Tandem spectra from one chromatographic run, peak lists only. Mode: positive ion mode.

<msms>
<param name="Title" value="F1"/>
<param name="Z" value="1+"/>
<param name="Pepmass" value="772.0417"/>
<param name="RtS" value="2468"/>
<mz_array>167.1440 184.0770 221.1240 225.0611 239.0820 295.0760 299.1151 369.2000 422.8710 506.9320</mz_array>
<intensity_array>29.8 34.6 77.6 64.6 100.0 63.5 52.9 37.4 24.0 28.9</intensity_array>
</msms>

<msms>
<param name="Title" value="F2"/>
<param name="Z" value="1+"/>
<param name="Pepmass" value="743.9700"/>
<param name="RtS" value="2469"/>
<mz_array>412.9320 454.6580 455.0930 469.8740 496.9390 511.8470 525.7941 538.8901 620.7460 621.0920</mz_array>
<intensity_array>17.6 28.5 19.0 36.2 64.1 91.6 18.9 100.0 44.1 47.8</intensity_array>
</msms>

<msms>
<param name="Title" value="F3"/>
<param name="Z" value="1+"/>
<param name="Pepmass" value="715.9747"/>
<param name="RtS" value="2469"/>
<mz_array>384.6830 385.7331 426.8810 427.7890 442.9000 469.8630 511.8850 515.8370 580.0020 607.0180</mz_array>
<intensity_array>33.5 90.1 32.6 70.0 31.9 70.2 100.0 44.2 64.4 44.8</intensity_array>
</msms>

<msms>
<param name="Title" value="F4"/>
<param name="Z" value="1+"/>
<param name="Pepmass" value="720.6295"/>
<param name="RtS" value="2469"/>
<mz_array>74.0190 184.0511 351.2170 464.2220 527.6321 610.9481 660.9760 671.2570 684.6671 702.6310</mz_array>
<intensity_array>35.7 100.0 5.2 2.7 3.7 3.2 4.1 2.5 4.1 4.0</intensity_array>
</msms>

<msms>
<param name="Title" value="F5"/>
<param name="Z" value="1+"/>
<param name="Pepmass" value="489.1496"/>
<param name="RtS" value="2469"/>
<mz_array>74.0181 105.0651 122.9500 135.0741 240.9310 377.1330 401.0070 411.0860 418.9590 471.3551</mz_array>
<intensity_array>18.3 100.0 50.6 19.1 18.5 31.7 49.9 51.8 64.0 22.6</intensity_array>
</msms>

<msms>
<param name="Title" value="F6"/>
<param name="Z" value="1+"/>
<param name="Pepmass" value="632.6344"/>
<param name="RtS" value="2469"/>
<mz_array>252.1830 264.2971 282.1291 354.8591 382.7590 425.0251 466.7420 508.9310 550.8270 614.7590</mz_array>
<intensity_array>8.3 100.0 10.2 5.6 10.2 5.7 10.3 9.8 7.8 8.5</intensity_array>
</msms>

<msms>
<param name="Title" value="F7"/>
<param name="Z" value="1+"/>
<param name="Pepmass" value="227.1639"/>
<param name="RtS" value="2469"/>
<mz_array>54.9351 57.0230 69.0071 73.0360 95.0290 97.0950 107.1391 109.0770 121.1290 209.2620</mz_array>
<intensity_array>100.0 3.9 4.7 17.7 4.9 2.9 4.8 2.6 7.3 3.9</intensity_array>
</msms>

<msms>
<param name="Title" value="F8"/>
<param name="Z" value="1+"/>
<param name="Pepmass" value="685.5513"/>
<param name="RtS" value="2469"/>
<mz_array>239.1361 354.8851 355.9960 358.8730 359.1990 360.0740 428.9310 430.1260 570.5740 667.5331</mz_array>
<intensity_array>12.7 16.0 8.9 14.2 18.7 19.7 7.6 20.3 100.0 7.4</intensity_array>
</msms>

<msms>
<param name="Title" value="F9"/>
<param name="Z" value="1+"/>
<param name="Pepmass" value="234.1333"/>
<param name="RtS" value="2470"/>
<mz_array>44.9120 54.9480 71.0271 101.0331 111.0510 129.0450 154.9841 173.1160 199.0070 217.1690</mz_array>
<intensity_array>18.3 18.3 10.5 13.4 66.1 14.1 71.4 100.0 9.8 85.1</intensity_array>
</msms>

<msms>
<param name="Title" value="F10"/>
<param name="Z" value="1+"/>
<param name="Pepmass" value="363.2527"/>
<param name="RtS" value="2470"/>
<mz_array>56.9851 71.0830 80.9990 123.0481 143.1710 148.9321 195.0730 202.0500 250.9490 363.2531</mz_array>
<intensity_array>36.0 3.4 4.2 4.2 4.2 100.0 3.9 5.0 16.1 36.1</intensity_array>
</msms>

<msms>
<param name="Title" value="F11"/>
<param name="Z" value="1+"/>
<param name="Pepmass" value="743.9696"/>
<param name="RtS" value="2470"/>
<mz_array>184.0461 413.7350 428.6830 455.9171 469.7010 470.6780 512.8110 539.9531 579.8960 621.8970</mz_array>
<intensity_array>66.2 37.9 36.6 47.4 28.8 52.7 88.5 100.0 36.8 82.7</intensity_array>
</msms>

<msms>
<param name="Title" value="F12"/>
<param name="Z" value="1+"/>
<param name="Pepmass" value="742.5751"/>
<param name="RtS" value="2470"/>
<mz_array>184.0661 412.7530 428.8361 455.9430 470.7480 512.8550 539.9451 603.5601 621.5551 621.9700</mz_array>
<intensity_array>100.0 3.1 3.6 4.5 4.4 16.4 12.3 13.7 3.7 11.2</intensity_array>
</msms>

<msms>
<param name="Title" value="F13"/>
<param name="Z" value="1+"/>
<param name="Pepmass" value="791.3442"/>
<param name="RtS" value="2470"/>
<mz_array>85.9600 184.0370 185.0241 314.2650 315.2850 521.2841 521.6440 651.5840 733.4600 775.4280</mz_array>
<intensity_array>3.6 100.0 3.9 20.8 45.8 7.0 4.5 5.2 3.9 18.9</intensity_array>
</msms>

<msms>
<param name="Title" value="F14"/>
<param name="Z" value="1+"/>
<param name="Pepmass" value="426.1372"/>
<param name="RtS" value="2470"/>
<mz_array>101.0771 184.0761 228.9691 270.9780 349.1240 354.9910 355.6860 383.6690 384.0230 409.1290</mz_array>
<intensity_array>12.8 5.4 31.6 27.2 6.2 5.5 100.0 6.9 8.9 6.3</intensity_array>
</msms>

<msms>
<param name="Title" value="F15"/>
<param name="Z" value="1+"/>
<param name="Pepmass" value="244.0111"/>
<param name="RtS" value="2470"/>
<mz_array>54.9081 73.0130 83.0991 111.8730 114.0580 121.0151 129.9131 159.8540 216.0311 226.0920</mz_array>
<intensity_array>65.8 27.4 100.0 4.4 6.3 5.1 4.9 13.0 9.8 7.3</intensity_array>
</msms>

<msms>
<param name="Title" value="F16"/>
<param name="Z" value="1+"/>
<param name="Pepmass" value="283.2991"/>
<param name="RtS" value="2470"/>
<mz_array>54.9351 57.0271 69.0100 88.0311 142.0011</mz_array>
<intensity_array>10.1 1.7 1.2 33.6 100.0</intensity_array>
</msms>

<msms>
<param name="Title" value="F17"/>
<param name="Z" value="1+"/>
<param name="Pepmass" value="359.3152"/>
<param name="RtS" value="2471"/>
<mz_array>56.9380 71.0440 73.0030 80.9490 95.1200 99.0360 100.0751 177.1611 270.1220 341.3850</mz_array>
<intensity_array>11.2 7.2 6.2 9.5 5.9 100.0 33.4 5.0 13.0 9.4</intensity_array>
</msms>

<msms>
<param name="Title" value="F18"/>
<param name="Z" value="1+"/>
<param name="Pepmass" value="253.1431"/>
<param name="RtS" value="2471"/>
<mz_array>56.9360 81.0750 95.0320 98.9480 109.0240 141.0210 179.0940 197.0930 225.1120 235.1241</mz_array>
<intensity_array>82.5 51.3 51.4 100.0 38.1 67.1 43.3 84.5 37.1 36.3</intensity_array>
</msms>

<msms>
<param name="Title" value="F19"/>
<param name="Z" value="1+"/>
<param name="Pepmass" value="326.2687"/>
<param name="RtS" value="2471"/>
<mz_array>56.9350 59.0070 70.9880 88.1010 88.9470 97.0500 117.0970 121.0640 182.9821 242.0040</mz_array>
<intensity_array>35.4 84.9 29.4 27.2 12.5 10.7 19.8 18.5 10.3 100.0</intensity_array>
</msms>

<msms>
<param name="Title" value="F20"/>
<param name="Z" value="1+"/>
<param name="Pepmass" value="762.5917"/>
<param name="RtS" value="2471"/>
<mz_array>124.8860 184.0621 185.0290 186.0981</mz_array>
<intensity_array>1.6 100.0 27.2 10.5</intensity_array>
</msms>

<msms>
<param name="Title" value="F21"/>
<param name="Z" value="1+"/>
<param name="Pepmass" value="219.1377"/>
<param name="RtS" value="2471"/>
<mz_array>44.9061 83.0931 84.1060 100.0210 111.0130 112.0441 129.0400 155.0531 156.0380 174.0770</mz_array>
<intensity_array>9.2 7.1 10.5 100.0 10.8 19.5 8.7 9.3 34.5 17.7</intensity_array>
</msms>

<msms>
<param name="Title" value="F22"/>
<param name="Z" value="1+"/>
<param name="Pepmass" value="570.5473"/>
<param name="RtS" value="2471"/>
<mz_array>71.0640 81.0210 83.0441 88.9720 95.0231 97.0791 109.0940 135.1390 225.1290 272.2511</mz_array>
<intensity_array>52.7 69.5 56.9 38.8 100.0 57.4 60.5 41.2 55.6 78.8</intensity_array>
</msms>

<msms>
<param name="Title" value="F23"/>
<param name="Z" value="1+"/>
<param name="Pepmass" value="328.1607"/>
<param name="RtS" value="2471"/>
<mz_array>57.0110 73.0940 91.0280 99.0150 111.1300 221.1060 225.0260 239.0690 244.0460 310.2010</mz_array>
<intensity_array>16.2 13.0 16.1 27.2 8.9 100.0 41.9 92.1 9.9 8.6</intensity_array>
</msms>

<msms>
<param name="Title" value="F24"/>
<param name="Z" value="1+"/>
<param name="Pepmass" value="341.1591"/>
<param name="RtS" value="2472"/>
<mz_array>54.9050 56.9640 70.9800 72.9531 81.0190 91.0210 99.0570 123.1590 225.1631 324.9370</mz_array>
<intensity_array>3.5 4.2 4.6 26.0 7.0 65.7 100.0 3.0 2.9 17.9</intensity_array>
</msms>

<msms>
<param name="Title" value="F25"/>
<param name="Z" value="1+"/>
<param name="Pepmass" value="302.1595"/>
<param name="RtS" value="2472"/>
<mz_array>54.9610 56.9670 85.0011 99.0930 102.0950 123.0690 141.0760 202.1981 213.1260 284.2061</mz_array>
<intensity_array>6.7 3.2 3.0 100.0 5.6 3.4 8.7 3.1 14.7 2.7</intensity_array>
</msms>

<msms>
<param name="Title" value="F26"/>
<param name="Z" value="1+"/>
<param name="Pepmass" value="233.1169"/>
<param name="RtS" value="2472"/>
<mz_array>57.0160 58.9620 68.9811 121.1060 149.0211 159.0230 177.1070 191.1121 215.1360 233.1201</mz_array>
<intensity_array>52.1 14.8 13.1 14.0 14.1 15.6 29.3 14.1 19.1 100.0</intensity_array>
</msms>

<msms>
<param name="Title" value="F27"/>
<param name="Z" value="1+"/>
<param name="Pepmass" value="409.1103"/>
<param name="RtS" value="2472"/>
<mz_array>56.9410 68.9500 81.0890 151.0101 229.0081 270.7210 271.0620 349.1770 352.6530 353.1601</mz_array>
<intensity_array>13.5 15.6 20.5 10.2 100.0 30.0 40.5 12.4 10.7 15.4</intensity_array>
</msms>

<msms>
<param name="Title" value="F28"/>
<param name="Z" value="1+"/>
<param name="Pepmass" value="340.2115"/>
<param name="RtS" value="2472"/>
<mz_array>56.9851 95.0251 98.0610 100.1020 165.1200 210.0670 213.2250 227.0880 249.1630 267.0630</mz_array>
<intensity_array>100.0 32.9 34.5 42.4 35.0 41.7 68.7 38.7 47.4 30.6</intensity_array>
</msms>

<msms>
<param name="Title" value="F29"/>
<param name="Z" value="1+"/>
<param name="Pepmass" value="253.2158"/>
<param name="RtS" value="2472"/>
<mz_array>56.9720 69.0290 81.0490 95.0201 96.9850 98.9500 109.1040 141.0250 179.0370 197.0130</mz_array>
<intensity_array>69.2 34.3 33.1 40.6 32.9 95.9 52.3 96.8 37.2 100.0</intensity_array>
</msms>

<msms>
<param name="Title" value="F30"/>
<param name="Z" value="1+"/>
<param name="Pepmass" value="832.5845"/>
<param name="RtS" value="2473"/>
<mz_array>146.9250 184.0080 221.1661 239.0291 299.0880 354.9431 358.8170 627.5261 649.4990 773.5350</mz_array>
<intensity_array>17.4 78.3 5.7 7.5 16.8 30.5 7.0 11.3 100.0 36.6</intensity_array>
</msms>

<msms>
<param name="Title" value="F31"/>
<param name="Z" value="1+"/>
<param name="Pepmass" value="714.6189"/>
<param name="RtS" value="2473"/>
<mz_array>147.0051 184.0680 395.2660 399.7870 427.6750 428.0481 469.8010 511.9490 579.9191 592.5520</mz_array>
<intensity_array>37.8 59.8 62.5 37.5 59.5 42.5 74.0 100.0 57.6 37.6</intensity_array>
</msms>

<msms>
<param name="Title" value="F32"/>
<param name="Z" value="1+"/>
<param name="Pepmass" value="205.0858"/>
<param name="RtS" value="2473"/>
<mz_array>54.9700 81.0940 121.9220 123.9981 135.1011 148.9160 150.0610 164.0381 177.9610 188.1490</mz_array>
<intensity_array>46.1 39.4 58.7 53.7 60.4 41.7 100.0 38.8 61.4 78.1</intensity_array>
</msms>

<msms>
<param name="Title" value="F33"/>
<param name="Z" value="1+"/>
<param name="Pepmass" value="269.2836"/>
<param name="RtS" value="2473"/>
<mz_array>56.9520 69.0601 71.0171 81.0061 83.1140 85.0831 95.0760 99.0660 109.0470 195.0090</mz_array>
<intensity_array>14.6 6.9 4.7 4.8 5.9 4.8 6.2 100.0 4.9 5.1</intensity_array>
</msms>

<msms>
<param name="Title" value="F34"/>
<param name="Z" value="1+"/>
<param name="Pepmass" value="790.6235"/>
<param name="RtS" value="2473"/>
<mz_array>86.0780 146.8510 184.0551 185.0291 186.0030 187.0571 533.4731 605.6191 649.4941 731.6230</mz_array>
<intensity_array>5.7 2.1 100.0 24.5 8.2 2.0 1.9 2.1 3.0 3.9</intensity_array>
</msms>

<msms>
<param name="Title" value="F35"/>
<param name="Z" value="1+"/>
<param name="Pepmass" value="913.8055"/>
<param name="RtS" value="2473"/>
<mz_array>86.0311 95.0720 337.2630 440.6831 573.8910 643.5671 645.5170 769.4810 828.5880 854.2760</mz_array>
<intensity_array>43.1 31.5 31.7 35.0 35.4 36.9 100.0 43.2 32.4 43.3</intensity_array>
</msms>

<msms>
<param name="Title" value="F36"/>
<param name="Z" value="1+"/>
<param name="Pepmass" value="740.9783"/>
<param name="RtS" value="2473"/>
<mz_array>184.0440 185.0280 409.6631 451.9710 467.2000 493.9680 508.9410 523.6620 535.8580 617.8910</mz_array>
<intensity_array>100.0 29.0 18.5 27.8 22.2 21.1 34.5 20.6 41.7 50.9</intensity_array>
</msms>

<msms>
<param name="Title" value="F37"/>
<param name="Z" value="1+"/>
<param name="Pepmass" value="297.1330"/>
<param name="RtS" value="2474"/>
<mz_array>54.8941 56.9770 73.0321 81.0820 91.0570 225.0960 226.0531 227.1080 229.0141 283.0270</mz_array>
<intensity_array>31.9 34.7 26.8 20.4 27.4 46.5 22.9 100.0 18.9 23.7</intensity_array>
</msms>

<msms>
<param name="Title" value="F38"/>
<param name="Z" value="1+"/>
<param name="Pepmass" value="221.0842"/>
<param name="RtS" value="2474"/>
<mz_array>56.9970 73.0321 75.0180 91.0550 93.0880 109.0701 138.9830 149.0110 177.1210 208.9460</mz_array>
<intensity_array>6.8 15.5 5.8 15.3 8.0 4.7 4.6 100.0 6.8 6.7</intensity_array>
</msms>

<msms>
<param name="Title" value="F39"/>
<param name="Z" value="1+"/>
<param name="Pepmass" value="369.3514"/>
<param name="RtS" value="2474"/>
<mz_array>56.9821 72.9790 91.0451 101.0540 111.1180 129.0291 147.0320 285.0530 355.0130 358.0580</mz_array>
<intensity_array>16.3 28.4 31.7 41.5 76.5 100.0 43.8 42.8 17.5 14.1</intensity_array>
</msms>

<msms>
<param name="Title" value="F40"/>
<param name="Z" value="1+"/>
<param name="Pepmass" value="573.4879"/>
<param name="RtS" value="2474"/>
<mz_array>66.9591 71.0831 80.9990 83.0360 85.1100 93.0691 95.0751 109.1330 313.2570 314.2870</mz_array>
<intensity_array>30.9 35.9 64.0 36.4 34.5 43.1 100.0 41.4 70.4 69.4</intensity_array>
</msms>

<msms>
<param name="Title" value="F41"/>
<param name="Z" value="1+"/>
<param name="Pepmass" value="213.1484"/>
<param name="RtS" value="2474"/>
<mz_array>55.0190 56.9430 68.9481 81.0050 82.9810 95.1160 97.0340 99.0430 111.0760 157.1151</mz_array>
<intensity_array>59.0 83.2 100.0 39.6 41.3 37.3 33.4 44.4 50.1 61.7</intensity_array>
</msms>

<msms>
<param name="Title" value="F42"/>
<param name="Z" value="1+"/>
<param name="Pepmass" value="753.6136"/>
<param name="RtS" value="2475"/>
<mz_array>87.0200 184.0721 185.0450 186.0730 570.5640 572.5600 696.4880</mz_array>
<intensity_array>1.7 100.0 30.5 11.4 5.8 3.1 1.6</intensity_array>
</msms>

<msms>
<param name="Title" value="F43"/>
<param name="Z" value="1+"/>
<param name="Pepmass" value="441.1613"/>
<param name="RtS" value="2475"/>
<mz_array>99.0831 109.0060 159.0061 181.0880 352.0850 356.7060 370.6970 381.3590 385.4120 398.4901</mz_array>
<intensity_array>100.0 8.0 9.8 5.9 43.3 37.2 16.0 13.3 7.8 8.2</intensity_array>
</msms>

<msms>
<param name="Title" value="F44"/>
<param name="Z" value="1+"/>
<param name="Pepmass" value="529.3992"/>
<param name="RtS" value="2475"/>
<mz_array>85.0400 86.0370 102.1390 103.1240 104.1100 184.0750 346.1810 452.1640 469.1260 511.4120</mz_array>
<intensity_array>2.6 5.2 19.7 4.3 82.4 100.0 3.2 2.6 1.7 24.4</intensity_array>
</msms>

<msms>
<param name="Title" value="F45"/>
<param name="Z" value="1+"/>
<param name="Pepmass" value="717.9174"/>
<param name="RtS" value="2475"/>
<mz_array>184.0401 384.6580 386.6640 428.7520 470.8120 512.8840 523.8210 544.9170 580.9510 607.9600</mz_array>
<intensity_array>81.1 35.5 77.5 86.9 81.2 100.0 78.5 52.9 51.3 69.8</intensity_array>
</msms>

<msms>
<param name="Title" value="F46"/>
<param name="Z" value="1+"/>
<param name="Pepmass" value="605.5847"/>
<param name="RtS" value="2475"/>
<mz_array>69.0141 81.0320 83.0290 95.0700 97.0950 109.1451 265.1741 299.3130 346.3190 570.6180</mz_array>
<intensity_array>17.9 15.4 11.9 21.4 17.0 14.5 9.8 97.4 100.0 56.1</intensity_array>
</msms>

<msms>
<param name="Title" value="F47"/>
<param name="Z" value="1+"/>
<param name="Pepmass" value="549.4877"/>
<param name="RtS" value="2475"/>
<mz_array>67.0390 69.0990 71.0411 81.1050 83.0760 95.1050 97.0540 109.0770 111.0890 123.0771</mz_array>
<intensity_array>42.1 74.6 58.7 85.0 79.6 100.0 70.7 82.2 46.6 46.0</intensity_array>
</msms>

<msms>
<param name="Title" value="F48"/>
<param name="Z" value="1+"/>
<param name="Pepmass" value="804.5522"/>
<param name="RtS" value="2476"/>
<mz_array>86.0890 146.9500 183.8760 184.1790 184.8261 313.3810 495.2941 599.5651 621.5601 745.5281</mz_array>
<intensity_array>23.7 22.9 16.7 16.5 6.6 9.7 9.8 14.9 100.0 39.7</intensity_array>
</msms>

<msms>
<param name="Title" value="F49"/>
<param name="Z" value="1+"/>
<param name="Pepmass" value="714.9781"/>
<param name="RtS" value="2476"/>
<mz_array>355.7140 383.9090 425.8881 467.9120 509.9110 513.7510 541.8760 577.9210 590.8870 605.0480</mz_array>
<intensity_array>27.0 41.5 76.3 52.5 100.0 34.8 35.1 50.7 19.7 30.7</intensity_array>
</msms>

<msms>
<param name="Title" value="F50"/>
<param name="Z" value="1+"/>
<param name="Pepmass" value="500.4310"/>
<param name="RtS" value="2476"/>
<mz_array>59.0320 73.9690 102.0090 110.0050 116.9880 167.9521 184.9721 203.1490 416.6630 444.0531</mz_array>
<intensity_array>4.5 100.0 6.7 2.1 3.3 1.8 2.0 11.1 1.8 3.3</intensity_array>
</msms>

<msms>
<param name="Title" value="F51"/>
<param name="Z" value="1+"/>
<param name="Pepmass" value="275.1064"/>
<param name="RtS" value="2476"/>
<mz_array>56.9411 95.0480 105.0691 109.0930 120.9880 123.1630 149.1121 197.0050 215.0990 257.1490</mz_array>
<intensity_array>13.9 22.9 100.0 23.0 15.3 25.0 16.7 65.7 15.7 30.4</intensity_array>
</msms>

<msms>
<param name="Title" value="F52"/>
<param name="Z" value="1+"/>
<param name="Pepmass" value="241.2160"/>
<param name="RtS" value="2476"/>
<mz_array>54.9510 56.9151 69.0051 83.0680 95.0941 97.0770 105.0870 109.1080 185.1600 222.9590</mz_array>
<intensity_array>60.4 87.4 100.0 75.6 57.8 53.9 81.1 48.7 63.4 50.2</intensity_array>
</msms>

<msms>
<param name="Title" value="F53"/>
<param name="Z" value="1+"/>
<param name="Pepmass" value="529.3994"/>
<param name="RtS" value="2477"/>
<mz_array>102.0780 103.1121 104.0881 105.0981 184.0970 185.0710 334.6760 369.1380 512.3831 512.8921</mz_array>
<intensity_array>9.4 11.1 71.3 16.4 100.0 21.0 4.1 20.1 27.5 8.7</intensity_array>
</msms>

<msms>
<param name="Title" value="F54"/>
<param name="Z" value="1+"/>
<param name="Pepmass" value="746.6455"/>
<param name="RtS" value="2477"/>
<mz_array>74.0640 74.9260 86.0911 146.9460 184.0671 185.0550 369.4081 510.9680 601.7911 623.7150</mz_array>
<intensity_array>100.0 6.8 1.8 3.0 48.0 8.6 5.1 1.5 1.7 4.8</intensity_array>
</msms>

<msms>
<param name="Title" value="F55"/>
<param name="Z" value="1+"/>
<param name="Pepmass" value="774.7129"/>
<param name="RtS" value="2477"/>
<mz_array>85.0760 102.1161 184.1400 184.9800 314.3260 467.9010 509.9221 541.8840 577.9110 650.5510</mz_array>
<intensity_array>9.2 100.0 65.4 4.9 26.7 6.0 6.6 4.2 3.4 6.7</intensity_array>
</msms>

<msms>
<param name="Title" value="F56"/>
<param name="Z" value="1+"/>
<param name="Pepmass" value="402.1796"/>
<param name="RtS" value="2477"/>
<mz_array>99.1140 100.0380 171.0660 221.0710 222.0531 225.0580 226.0630 238.9940 239.9860 296.1291</mz_array>
<intensity_array>73.8 25.9 33.7 36.8 41.1 71.1 100.0 47.3 59.0 96.2</intensity_array>
</msms>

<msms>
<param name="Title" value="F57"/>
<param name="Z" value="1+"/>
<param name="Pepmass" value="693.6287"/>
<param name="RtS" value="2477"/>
<mz_array>161.1010 162.1550 369.3690 370.4431 372.3240 425.7720 509.9641 524.9661 551.9760 693.6390</mz_array>
<intensity_array>16.5 17.9 30.2 100.0 61.2 17.7 17.2 18.9 39.1 28.0</intensity_array>
</msms>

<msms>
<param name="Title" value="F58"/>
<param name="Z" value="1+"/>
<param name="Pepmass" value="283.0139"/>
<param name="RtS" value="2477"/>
<mz_array>54.9670 57.0590 68.9990 71.0561 83.0810 88.0441 142.0910</mz_array>
<intensity_array>10.2 2.5 1.3 1.0 2.0 33.4 100.0</intensity_array>
</msms>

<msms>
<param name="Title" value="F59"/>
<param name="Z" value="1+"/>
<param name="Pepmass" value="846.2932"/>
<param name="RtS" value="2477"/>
<mz_array>81.1170 95.0780 220.9841 239.0840 313.3580 547.4960 549.4871 551.5380 573.5560 575.5900</mz_array>
<intensity_array>15.4 15.2 17.5 27.7 30.0 26.6 39.4 70.5 100.0 37.7</intensity_array>
</msms>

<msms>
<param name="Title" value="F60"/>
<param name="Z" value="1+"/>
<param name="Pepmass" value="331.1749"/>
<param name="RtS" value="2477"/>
<mz_array>54.9440 56.9120 71.0321 91.9560 98.9630 107.9950 109.0500 148.9870 229.0001 270.9971</mz_array>
<intensity_array>6.7 14.2 9.5 6.7 100.0 9.1 7.2 7.0 9.9 8.4</intensity_array>
</msms>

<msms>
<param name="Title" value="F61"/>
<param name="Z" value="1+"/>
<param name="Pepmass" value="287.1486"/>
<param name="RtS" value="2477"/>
<mz_array>56.9420 68.9960 95.1011 98.9770 121.0730 133.0210 135.0920 147.1320 161.0580 175.1100</mz_array>
<intensity_array>48.1 65.9 100.0 55.2 45.4 60.7 75.3 78.1 76.5 80.6</intensity_array>
</msms>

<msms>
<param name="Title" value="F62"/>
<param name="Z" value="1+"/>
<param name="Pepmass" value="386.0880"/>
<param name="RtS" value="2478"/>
<mz_array>74.0150 91.0020 221.1171 222.1080 225.0310 226.0710 239.1190 240.0220 300.0310 357.7290</mz_array>
<intensity_array>14.6 15.1 14.3 25.7 36.5 44.0 19.0 26.4 21.0 100.0</intensity_array>
</msms>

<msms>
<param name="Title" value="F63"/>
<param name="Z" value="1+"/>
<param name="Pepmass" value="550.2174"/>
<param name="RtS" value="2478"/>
<mz_array>221.0480 223.0540 227.0190 239.1481 241.1180 356.9500 384.7480 426.7961 468.9160 510.7690</mz_array>
<intensity_array>8.5 6.6 7.4 7.7 7.9 21.4 100.0 67.0 42.6 7.5</intensity_array>
</msms>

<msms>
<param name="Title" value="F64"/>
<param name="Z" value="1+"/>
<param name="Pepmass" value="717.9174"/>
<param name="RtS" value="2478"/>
<mz_array>369.3611 385.9351 426.9190 427.9030 442.8500 469.8260 511.9200 515.7510 579.9300 606.9451</mz_array>
<intensity_array>39.1 40.7 38.2 64.7 35.6 60.4 100.0 39.7 68.0 49.9</intensity_array>
</msms>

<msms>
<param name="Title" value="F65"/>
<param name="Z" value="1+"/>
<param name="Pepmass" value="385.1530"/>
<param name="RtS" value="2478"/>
<mz_array>73.0631 149.1461 221.0480 223.0030 224.9940 225.9060 226.9830 239.0400 241.0690 358.8270</mz_array>
<intensity_array>19.6 18.2 14.6 27.0 31.2 20.5 100.0 20.2 26.1 36.3</intensity_array>
</msms>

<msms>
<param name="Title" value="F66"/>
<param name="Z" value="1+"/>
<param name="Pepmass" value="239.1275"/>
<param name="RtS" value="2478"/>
<mz_array>44.9210 57.0160 73.0700 89.0630 91.0960 95.0270 105.0530 123.0571 133.0440 221.0901</mz_array>
<intensity_array>42.2 53.1 41.9 32.1 72.2 21.8 40.7 27.0 26.0 100.0</intensity_array>
</msms>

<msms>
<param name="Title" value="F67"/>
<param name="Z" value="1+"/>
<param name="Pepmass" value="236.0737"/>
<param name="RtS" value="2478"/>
<mz_array>56.9421 57.9631 77.0370 95.0780 102.0940 104.1261 105.0090 141.0170 180.1071 219.0611</mz_array>
<intensity_array>39.2 10.8 14.7 46.6 11.3 16.6 13.4 44.8 34.3 100.0</intensity_array>
</msms>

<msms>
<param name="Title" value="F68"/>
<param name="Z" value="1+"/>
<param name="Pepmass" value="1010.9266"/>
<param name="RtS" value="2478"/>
<mz_array>82.9340 95.0520 100.0481 119.0691 121.1290 146.8890 215.1681 338.3200 369.2710 757.1100</mz_array>
<intensity_array>10.6 17.8 10.9 10.4 16.7 14.8 11.5 82.9 100.0 12.1</intensity_array>
</msms>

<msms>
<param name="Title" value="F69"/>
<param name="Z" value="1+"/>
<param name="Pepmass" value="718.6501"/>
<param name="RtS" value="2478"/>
<mz_array>86.0641 184.0830 370.3520 371.3351 429.8040 468.7740 514.0320 517.7610 577.4820 581.8290</mz_array>
<intensity_array>5.6 100.0 11.5 6.9 12.0 8.6 5.7 10.4 11.4 7.2</intensity_array>
</msms>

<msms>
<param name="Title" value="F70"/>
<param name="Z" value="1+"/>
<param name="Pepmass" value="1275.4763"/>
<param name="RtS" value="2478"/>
<mz_array>356.8420 384.6740 412.8271 454.7470 468.6850 469.7130 496.9200 511.8110 538.9611 620.8151</mz_array>
<intensity_array>44.7 23.1 48.4 26.0 21.3 19.0 31.7 30.7 59.6 100.0</intensity_array>
</msms>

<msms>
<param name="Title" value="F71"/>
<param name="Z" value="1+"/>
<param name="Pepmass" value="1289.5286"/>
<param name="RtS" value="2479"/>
<mz_array>95.0890 109.1440 147.0720 160.9980 356.6740 357.0930 384.7540 426.8581 468.7411 510.8870</mz_array>
<intensity_array>43.5 41.4 89.7 50.3 100.0 54.1 68.8 65.6 43.5 48.9</intensity_array>
</msms>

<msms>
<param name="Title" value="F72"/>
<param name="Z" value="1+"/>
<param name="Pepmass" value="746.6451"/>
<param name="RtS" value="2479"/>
<mz_array>74.0911 75.0171 75.9880 184.1120 185.1220 369.4321 370.2941 385.2420 607.3620 624.4680</mz_array>
<intensity_array>100.0 14.2 4.2 77.9 5.9 5.9 4.4 7.2 3.7 4.8</intensity_array>
</msms>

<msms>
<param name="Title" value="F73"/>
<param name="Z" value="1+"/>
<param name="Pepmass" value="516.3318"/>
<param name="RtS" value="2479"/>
<mz_array>74.0051 85.0710 119.0650 127.1160 135.1581 325.8170 327.0980 355.3110 415.4111 498.4731</mz_array>
<intensity_array>19.6 33.9 100.0 20.1 20.6 22.9 35.3 80.4 17.7 18.9</intensity_array>
</msms>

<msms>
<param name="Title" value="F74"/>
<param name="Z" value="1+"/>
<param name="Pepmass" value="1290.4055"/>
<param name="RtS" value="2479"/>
<mz_array>166.9501 221.1530 225.0510 239.0440 299.0850 356.6740 357.4230 358.7621 369.0620 428.6971</mz_array>
<intensity_array>48.2 76.2 97.0 100.0 72.6 23.5 33.2 33.2 32.2 25.0</intensity_array>
</msms>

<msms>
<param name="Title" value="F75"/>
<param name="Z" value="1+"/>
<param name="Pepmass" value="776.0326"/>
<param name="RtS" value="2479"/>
<mz_array>103.1080 384.8150 426.7730 441.7570 468.8000 483.9580 510.9490 514.7241 578.9601 716.0610</mz_array>
<intensity_array>39.0 60.7 64.8 36.0 57.8 35.2 100.0 32.1 44.0 57.5</intensity_array>
</msms>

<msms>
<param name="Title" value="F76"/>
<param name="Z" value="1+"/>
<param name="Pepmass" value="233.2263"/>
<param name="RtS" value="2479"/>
<mz_array>56.9050 81.0671 93.0490 95.0980 107.0461 109.0881 121.1111 135.1460 149.0890 177.1110</mz_array>
<intensity_array>72.2 54.4 67.1 84.6 100.0 43.7 88.2 46.3 70.3 46.2</intensity_array>
</msms>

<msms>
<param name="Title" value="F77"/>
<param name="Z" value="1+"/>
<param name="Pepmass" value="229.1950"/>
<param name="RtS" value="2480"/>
<mz_array>55.0080 68.9991 95.0760 99.9930 105.1270 119.0790 133.0680 147.0840 159.0940 173.0830</mz_array>
<intensity_array>34.8 45.6 62.5 100.0 34.0 37.2 44.1 57.2 44.1 42.3</intensity_array>
</msms>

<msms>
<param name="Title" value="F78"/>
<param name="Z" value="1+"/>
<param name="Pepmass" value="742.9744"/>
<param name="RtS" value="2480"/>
<mz_array>184.0560 411.9510 425.7390 426.7620 468.8770 495.7591 510.9150 537.8990 619.7581 620.0600</mz_array>
<intensity_array>100.0 32.1 28.1 27.4 31.6 27.5 57.0 64.0 34.0 43.8</intensity_array>
</msms>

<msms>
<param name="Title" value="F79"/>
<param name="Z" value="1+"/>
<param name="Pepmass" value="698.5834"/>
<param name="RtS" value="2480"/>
<mz_array>149.0180 166.9290 221.0670 225.0790 239.0930 295.1280 298.9781 328.2290 329.2341 368.9740</mz_array>
<intensity_array>26.2 25.2 75.1 93.2 100.0 54.3 61.3 45.6 35.9 25.7</intensity_array>
</msms>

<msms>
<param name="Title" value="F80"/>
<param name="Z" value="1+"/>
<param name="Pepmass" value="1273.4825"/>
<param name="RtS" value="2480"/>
<mz_array>354.8741 410.7460 439.7121 493.9470 494.7750 509.0061 524.9501 536.8200 618.9070 619.4271</mz_array>
<intensity_array>54.4 33.6 44.8 38.4 48.5 36.0 46.7 64.0 100.0 39.1</intensity_array>
</msms>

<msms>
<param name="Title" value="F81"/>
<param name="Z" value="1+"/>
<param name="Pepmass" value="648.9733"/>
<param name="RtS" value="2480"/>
<mz_array>353.7920 465.9561 480.6510 482.9891 507.8881 523.0790 525.8920 540.2491 549.9741 582.0230</mz_array>
<intensity_array>15.1 58.8 11.2 15.9 33.2 21.4 17.9 15.5 100.0 16.8</intensity_array>
</msms>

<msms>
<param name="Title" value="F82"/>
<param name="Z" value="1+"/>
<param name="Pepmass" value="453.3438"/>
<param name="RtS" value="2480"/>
<mz_array>70.9720 85.0460 95.0830 100.1040 209.2330 210.1161 226.2451 326.2500 336.0950 435.2770</mz_array>
<intensity_array>9.9 6.7 14.9 9.7 13.8 28.7 13.0 6.4 10.3 100.0</intensity_array>
</msms>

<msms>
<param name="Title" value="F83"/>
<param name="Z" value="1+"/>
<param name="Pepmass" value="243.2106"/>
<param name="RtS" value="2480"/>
<mz_array>55.0550 72.9460 83.0500 94.9850 121.1040 136.0321 148.0961 159.9500 162.0820 188.0810</mz_array>
<intensity_array>92.9 30.3 100.0 15.1 13.2 15.5 15.8 23.9 16.1 19.7</intensity_array>
</msms>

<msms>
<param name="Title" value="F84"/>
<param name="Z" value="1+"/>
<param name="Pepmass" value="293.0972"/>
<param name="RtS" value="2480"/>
<mz_array>56.9720 59.0040 101.0751 111.0010 123.0220 149.0560 208.8720 218.9760 237.1920 275.1631</mz_array>
<intensity_array>12.0 9.5 100.0 8.3 83.4 26.8 8.3 6.8 12.3 9.2</intensity_array>
</msms>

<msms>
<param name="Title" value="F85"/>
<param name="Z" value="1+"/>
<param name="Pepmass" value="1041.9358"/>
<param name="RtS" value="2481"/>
<mz_array>81.0010 95.0930 135.1300 147.0571 149.1390 161.1131 175.2110 229.1460 243.2330 369.3650</mz_array>
<intensity_array>21.3 14.0 16.0 21.5 17.9 28.5 16.1 12.6 13.2 100.0</intensity_array>
</msms>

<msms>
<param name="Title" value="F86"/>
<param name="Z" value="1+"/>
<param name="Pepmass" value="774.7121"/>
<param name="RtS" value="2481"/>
<mz_array>103.0590 146.8961 184.0630 385.4100 511.9860 515.7770 571.5800 579.9120 593.5690 717.5180</mz_array>
<intensity_array>30.2 40.3 100.0 34.7 37.3 26.5 25.5 27.0 47.1 33.3</intensity_array>
</msms>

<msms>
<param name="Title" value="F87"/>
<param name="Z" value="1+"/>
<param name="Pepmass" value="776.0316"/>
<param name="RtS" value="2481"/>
<mz_array>428.7670 443.8220 470.8790 486.0001 512.9200 516.9070 544.7820 565.9030 580.8591 718.0050</mz_array>
<intensity_array>42.2 53.8 74.6 38.4 100.0 90.2 61.5 34.8 46.7 69.9</intensity_array>
</msms>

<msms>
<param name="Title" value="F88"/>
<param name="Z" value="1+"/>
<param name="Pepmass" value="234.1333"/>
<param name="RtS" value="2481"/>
<mz_array>44.9250 56.9300 83.0720 89.1141 100.9171 111.0320 128.9580 154.9960 173.0661 217.1750</mz_array>
<intensity_array>20.3 12.4 17.3 14.1 12.1 60.3 15.1 65.7 79.7 100.0</intensity_array>
</msms>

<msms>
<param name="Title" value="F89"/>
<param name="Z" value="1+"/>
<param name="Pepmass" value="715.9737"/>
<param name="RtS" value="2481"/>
<mz_array>384.6790 426.7881 441.7880 468.8990 483.8680 510.9471 514.7480 542.8970 578.8970 606.0760</mz_array>
<intensity_array>100.0 88.3 45.6 82.0 38.6 98.7 56.6 40.8 61.9 41.4</intensity_array>
</msms>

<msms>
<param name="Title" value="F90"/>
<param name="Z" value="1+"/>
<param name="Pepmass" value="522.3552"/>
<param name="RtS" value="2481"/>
<mz_array>59.9360 97.0700 104.1281 124.9391 184.1071 185.0790 237.1721 339.1940 358.8510 504.3190</mz_array>
<intensity_array>2.8 4.0 58.3 2.7 100.0 3.9 3.7 6.4 3.8 13.7</intensity_array>
</msms>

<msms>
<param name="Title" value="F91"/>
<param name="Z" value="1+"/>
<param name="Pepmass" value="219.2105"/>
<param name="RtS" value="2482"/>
<mz_array>57.0461 77.0031 93.0900 94.9940 105.0411 107.1411 135.1290 140.9610 163.0721 177.0681</mz_array>
<intensity_array>1.9 15.0 2.0 100.0 14.2 6.0 2.6 34.1 2.1 4.6</intensity_array>
</msms>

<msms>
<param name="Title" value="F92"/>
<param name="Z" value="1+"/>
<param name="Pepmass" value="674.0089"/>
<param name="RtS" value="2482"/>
<mz_array>109.0790 381.8830 423.9001 439.1210 465.6690 465.9831 480.9930 507.9531 522.9711 550.0400</mz_array>
<intensity_array>21.2 25.5 91.1 20.2 39.0 32.6 21.1 87.8 35.4 100.0</intensity_array>
</msms>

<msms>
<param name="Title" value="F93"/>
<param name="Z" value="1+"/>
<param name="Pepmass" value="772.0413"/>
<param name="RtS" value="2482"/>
<mz_array>100.1241 183.9920 221.1200 225.0560 239.1190 299.0060 423.7791 507.8680 575.8210 603.0330</mz_array>
<intensity_array>100.0 24.3 28.4 20.5 22.9 14.6 13.8 18.9 13.5 14.4</intensity_array>
</msms>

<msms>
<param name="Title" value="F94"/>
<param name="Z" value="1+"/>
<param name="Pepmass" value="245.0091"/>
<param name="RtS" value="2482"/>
<mz_array>54.9201 83.0201 95.0630 99.0570 105.0620 119.0340 133.0981 147.0491 161.0450 163.0020</mz_array>
<intensity_array>46.3 45.5 50.4 40.9 70.1 96.2 100.0 50.9 80.2 71.8</intensity_array>
</msms>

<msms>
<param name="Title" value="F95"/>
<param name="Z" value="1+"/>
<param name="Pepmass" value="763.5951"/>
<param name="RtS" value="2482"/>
<mz_array>86.0840 88.0660 90.0880 184.0181 185.0870 186.0791 286.2150 327.2411 695.4920 695.8821</mz_array>
<intensity_array>5.8 3.7 3.0 100.0 31.6 22.8 6.8 3.8 8.4 5.7</intensity_array>
</msms>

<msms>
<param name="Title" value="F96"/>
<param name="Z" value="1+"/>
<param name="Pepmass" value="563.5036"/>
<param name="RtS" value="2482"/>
<mz_array>68.9840 71.0660 81.0940 95.1100 97.0601 109.1040 121.0730 123.0950 134.9921 225.2440</mz_array>
<intensity_array>46.7 36.7 63.5 100.0 54.5 45.4 30.3 33.6 29.9 24.8</intensity_array>
</msms>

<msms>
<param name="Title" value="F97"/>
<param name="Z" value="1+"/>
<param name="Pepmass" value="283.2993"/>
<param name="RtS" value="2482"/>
<mz_array>54.9321 56.9770 83.0670 142.1140</mz_array>
<intensity_array>10.5 1.6 1.1 100.0</intensity_array>
</msms>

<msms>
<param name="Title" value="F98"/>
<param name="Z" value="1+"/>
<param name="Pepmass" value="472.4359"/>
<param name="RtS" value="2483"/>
<mz_array>87.9910 102.1051 123.1561 231.2550 356.3960 356.7980 384.7820 427.9951 454.2031 466.5210</mz_array>
<intensity_array>21.0 100.0 28.5 39.0 31.9 47.9 47.9 15.2 22.2 35.3</intensity_array>
</msms>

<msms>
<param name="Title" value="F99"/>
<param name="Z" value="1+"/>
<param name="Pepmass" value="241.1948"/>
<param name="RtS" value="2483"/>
<mz_array>54.9520 56.9670 69.0260 83.0100 95.0731 107.0780 109.0150 159.0230 185.0510 213.1320</mz_array>
<intensity_array>50.0 100.0 60.1 47.1 46.0 41.4 44.9 45.5 49.8 49.5</intensity_array>
</msms>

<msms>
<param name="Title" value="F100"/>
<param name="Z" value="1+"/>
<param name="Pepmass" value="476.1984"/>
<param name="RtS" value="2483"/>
<mz_array>141.9670 223.1291 226.8950 239.1940 240.0401 241.0390 284.8140 301.0291 301.9750 372.2290</mz_array>
<intensity_array>98.5 66.0 64.7 58.4 68.9 100.0 65.9 60.2 64.3 73.7</intensity_array>
</msms>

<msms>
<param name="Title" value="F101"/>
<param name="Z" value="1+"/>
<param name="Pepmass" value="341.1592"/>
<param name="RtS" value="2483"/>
<mz_array>54.9050 56.9341 73.0160 81.0980 91.1050 99.0611 118.9761 299.1261 324.7640 325.2050</mz_array>
<intensity_array>14.0 18.3 95.8 11.3 100.0 91.3 6.3 6.0 25.2 12.5</intensity_array>
</msms>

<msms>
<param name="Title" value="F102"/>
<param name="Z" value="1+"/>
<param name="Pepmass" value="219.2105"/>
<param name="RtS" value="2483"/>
<mz_array>76.9051 77.9001 95.0021 96.0520 105.0400 106.0711 108.0941 140.9830 141.9491 177.8431</mz_array>
<intensity_array>14.4 10.1 100.0 99.9 18.7 11.9 9.2 29.4 38.7 10.0</intensity_array>
</msms>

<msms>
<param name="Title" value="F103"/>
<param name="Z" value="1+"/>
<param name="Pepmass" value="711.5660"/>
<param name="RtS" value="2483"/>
<mz_array>80.9521 95.1110 109.0531 120.9490 343.0911 343.6960 438.0550 570.5311 571.0010 665.5391</mz_array>
<intensity_array>3.6 4.6 4.0 5.2 24.6 4.7 3.8 100.0 9.2 3.6</intensity_array>
</msms>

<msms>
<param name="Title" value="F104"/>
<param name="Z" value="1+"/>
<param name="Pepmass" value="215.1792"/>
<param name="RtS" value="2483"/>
<mz_array>88.0220 94.9970 114.0880 119.9740 123.0240 146.0450 160.1040 170.0170 188.0000 198.0300</mz_array>
<intensity_array>76.5 34.9 41.4 32.9 65.7 54.1 100.0 34.3 73.2 55.9</intensity_array>
</msms>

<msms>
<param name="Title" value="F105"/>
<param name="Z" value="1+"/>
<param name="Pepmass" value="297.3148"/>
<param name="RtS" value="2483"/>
<mz_array>56.9810 68.9861 71.0440 73.0550 81.0440 91.0920 225.1030 226.0510 227.0700 281.0551</mz_array>
<intensity_array>30.5 20.6 17.3 29.0 22.8 29.2 36.3 20.7 100.0 17.5</intensity_array>
</msms>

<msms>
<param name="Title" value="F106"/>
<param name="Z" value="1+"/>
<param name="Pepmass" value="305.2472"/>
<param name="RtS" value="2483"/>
<mz_array>68.9650 96.0921 98.9630 120.9871 136.9151 164.0381 226.9570 260.1390 264.1991 288.0840</mz_array>
<intensity_array>8.5 8.0 100.0 11.7 6.9 7.6 8.4 7.7 14.4 7.5</intensity_array>
</msms>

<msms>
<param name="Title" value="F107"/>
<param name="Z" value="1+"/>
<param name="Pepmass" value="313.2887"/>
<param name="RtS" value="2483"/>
<mz_array>54.9600 57.0181 81.0661 91.0540 92.0590 99.0420 148.9330 149.9350 225.0150 225.9301</mz_array>
<intensity_array>57.8 6.6 31.6 100.0 58.6 11.2 44.7 33.1 73.9 5.5</intensity_array>
</msms>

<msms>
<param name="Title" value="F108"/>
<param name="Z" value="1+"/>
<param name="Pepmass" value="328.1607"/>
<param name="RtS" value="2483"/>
<mz_array>56.9440 98.9730 102.0100 154.1480 215.9830 221.0740 225.0011 226.8821 234.0600 239.1120</mz_array>
<intensity_array>12.5 29.4 6.7 6.2 7.0 83.0 33.0 6.2 8.7 100.0</intensity_array>
</msms>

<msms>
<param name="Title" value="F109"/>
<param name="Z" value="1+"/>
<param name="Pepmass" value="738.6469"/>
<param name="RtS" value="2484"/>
<mz_array>184.1360 185.1490 186.0920 313.2180 467.4641 495.3401 523.7701 536.0190 599.5390 722.6590</mz_array>
<intensity_array>100.0 24.6 7.8 10.5 6.7 4.7 2.9 3.8 15.8 5.1</intensity_array>
</msms>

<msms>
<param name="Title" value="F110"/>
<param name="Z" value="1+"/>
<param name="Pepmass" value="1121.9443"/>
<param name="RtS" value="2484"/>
<mz_array>95.0361 111.0241 159.0911 449.3570 625.5380 710.8760 751.6110 808.9230 895.0150 896.6690</mz_array>
<intensity_array>31.1 25.0 24.1 100.0 20.5 13.9 18.6 13.1 12.1 12.4</intensity_array>
</msms>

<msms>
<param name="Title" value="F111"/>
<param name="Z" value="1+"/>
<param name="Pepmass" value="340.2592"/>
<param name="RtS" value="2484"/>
<mz_array>56.9720 83.0520 182.1360 193.0510 210.1610 221.1451 227.1160 248.9220 267.1790 322.2470</mz_array>
<intensity_array>100.0 43.2 41.8 38.2 84.0 36.9 42.5 48.8 42.7 37.1</intensity_array>
</msms>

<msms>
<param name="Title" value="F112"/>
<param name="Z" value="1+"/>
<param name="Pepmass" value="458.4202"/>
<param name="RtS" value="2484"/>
<mz_array>88.0700 102.1030 109.0750 121.1581 127.1391 153.0230 180.9270 203.1460 217.2010 308.3240</mz_array>
<intensity_array>26.0 19.1 23.8 8.8 100.0 26.7 37.9 41.9 10.9 69.2</intensity_array>
</msms>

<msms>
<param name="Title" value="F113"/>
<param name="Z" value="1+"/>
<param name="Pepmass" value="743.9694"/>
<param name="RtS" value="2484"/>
<mz_array>184.1550 412.7191 454.5070 454.8260 469.6880 496.8570 511.7891 525.8461 538.8691 620.8660</mz_array>
<intensity_array>18.4 45.8 30.9 24.3 38.3 78.0 82.5 22.7 99.1 100.0</intensity_array>
</msms>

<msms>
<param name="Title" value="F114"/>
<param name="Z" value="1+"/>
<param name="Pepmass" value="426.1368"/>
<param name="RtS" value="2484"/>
<mz_array>56.9130 58.9840 101.0120 123.1270 228.9200 271.0251 349.0451 355.1750 356.0020 383.8670</mz_array>
<intensity_array>13.1 15.2 34.3 14.8 55.2 43.0 19.4 17.5 97.7 100.0</intensity_array>
</msms>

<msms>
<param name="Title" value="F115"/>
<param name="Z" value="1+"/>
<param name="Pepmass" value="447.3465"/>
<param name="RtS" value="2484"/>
<mz_array>70.9530 73.0370 85.0751 91.0690 99.0710 149.0430 150.0631 360.0720 361.0790 361.9641</mz_array>
<intensity_array>32.3 34.3 28.0 16.7 21.4 100.0 33.9 31.8 15.7 71.0</intensity_array>
</msms>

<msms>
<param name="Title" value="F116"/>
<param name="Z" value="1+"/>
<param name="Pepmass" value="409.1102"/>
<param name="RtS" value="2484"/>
<mz_array>54.9351 80.9650 95.0200 110.9160 228.9320 270.9800 334.9950 352.8810 381.1240 391.4080</mz_array>
<intensity_array>15.4 18.0 12.8 16.5 69.7 100.0 11.8 10.3 10.4 13.8</intensity_array>
</msms>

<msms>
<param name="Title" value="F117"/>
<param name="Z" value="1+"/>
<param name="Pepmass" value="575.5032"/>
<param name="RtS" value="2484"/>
<mz_array>69.0301 71.0201 81.0250 83.0191 95.0930 97.0770 109.0471 121.0451 123.0980 265.1721</mz_array>
<intensity_array>35.8 41.8 57.5 54.2 100.0 41.2 51.0 32.9 36.6 34.6</intensity_array>
</msms>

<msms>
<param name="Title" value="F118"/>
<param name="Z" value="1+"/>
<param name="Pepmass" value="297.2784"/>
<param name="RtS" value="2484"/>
<mz_array>57.0051 69.0560 72.9770 81.0810 91.0310 97.1050 225.0251 226.1550 227.0650 282.9441</mz_array>
<intensity_array>38.5 16.1 21.8 20.3 22.0 14.9 26.9 15.7 100.0 13.5</intensity_array>
</msms>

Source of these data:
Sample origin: Homo sapiens
Instrument: Orbitrap Eclipse
Study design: Lipidomics of NIST SRM 1950 reference plasma was used to test a capillary LC/nanoelectrospray method on an Orbitrap Tribrid instrument. MS/MS acquisition in the Orbitrap analyzer was compared with acquisition in the quadrupole linear ion trap (QLT), each in triplicate.
Sample: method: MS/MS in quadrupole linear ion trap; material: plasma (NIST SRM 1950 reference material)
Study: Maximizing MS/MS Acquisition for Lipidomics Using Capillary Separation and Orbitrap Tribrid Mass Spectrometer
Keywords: lipidomics, nanoLC, tribrid instrument
Repository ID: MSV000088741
